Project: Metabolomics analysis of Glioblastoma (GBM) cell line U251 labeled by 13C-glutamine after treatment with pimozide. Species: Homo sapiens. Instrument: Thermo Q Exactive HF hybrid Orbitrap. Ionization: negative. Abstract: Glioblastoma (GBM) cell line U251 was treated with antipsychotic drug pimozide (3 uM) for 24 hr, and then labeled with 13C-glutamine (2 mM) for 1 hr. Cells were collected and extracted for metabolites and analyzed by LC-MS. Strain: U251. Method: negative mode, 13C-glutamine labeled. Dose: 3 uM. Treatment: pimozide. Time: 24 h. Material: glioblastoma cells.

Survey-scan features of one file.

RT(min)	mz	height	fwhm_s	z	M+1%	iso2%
7.14	464.033	1.7e6	3	-	-	-
7.14	469.050	1.2e6	3	-	-	-
7.14	415.078	9.2e5	3	-	-	-
7.14	559.019	5.7e5	3	-	-	-
7.14	355.057	4.9e5	2	-	-	-
7.14	478.049	4.4e5	3	-	-	-
7.14	532.020	3.8e5	2	-	-	-
7.14	627.007	3.4e5	1	-	-	-
7.14	600.008	2.6e5	1	-	-	-
7.14	332.071	2.4e5	1	-	-	-
7.14	437.060	2.3e5	1	-	-	-
7.14	705.941	2.3e5	3	-	-	-
7.14	441.997	2.7e5	3	-	-	-
7.14	537.036	2.6e5	1	-	-	-
7.14	591.988	2.4e5	3	-	-	-
7.15	142.012	1.1e6	3	-	-	-
7.15	398.045	3.6e5	2	-	-	-
7.15	156.028	2.2e5	4	-	-	-
7.15	564.961	3.3e5	3	-	-	-
7.15	335.071	2.7e5	2	-	-	-
7.15	650.020	2.0e5	1	-	-	-
7.15	292.003	2.5e5	1	-	-	-
7.16	74.025	3.7e5	2	-	-	-
7.16	759.912	2.1e5	2	-	-	-
7.16	509.986	5.0e5	8	-	-	-
7.16	374.969	3.2e5	7	-	-	-
7.16	713.947	3.1e5	1	-	-	-
7.16	659.975	3.0e5	2	-	-	-
7.17	725.917	2.3e5	1	-	-	-
7.18	862.938	2.0e5	4	-	-	-
7.18	161.046	3.1e5	3	-	-	-
7.18	700.889	2.0e5	4	-	-	-
7.18	714.904	2.6e5	2	-	-	-
7.19	718.910	2.3e5	3	-	-	-
7.20	213.080	1.9e5	2	-	-	-
7.21	292.965	3.9e5	13	-	-	-
7.21	304.965	3.6e5	3	-	-	-
7.22	394.935	1.7e5	2	-	-	-
7.22	254.926	3.1e5	3	-	-	-
7.22	326.947	1.8e5	2	-	-	-
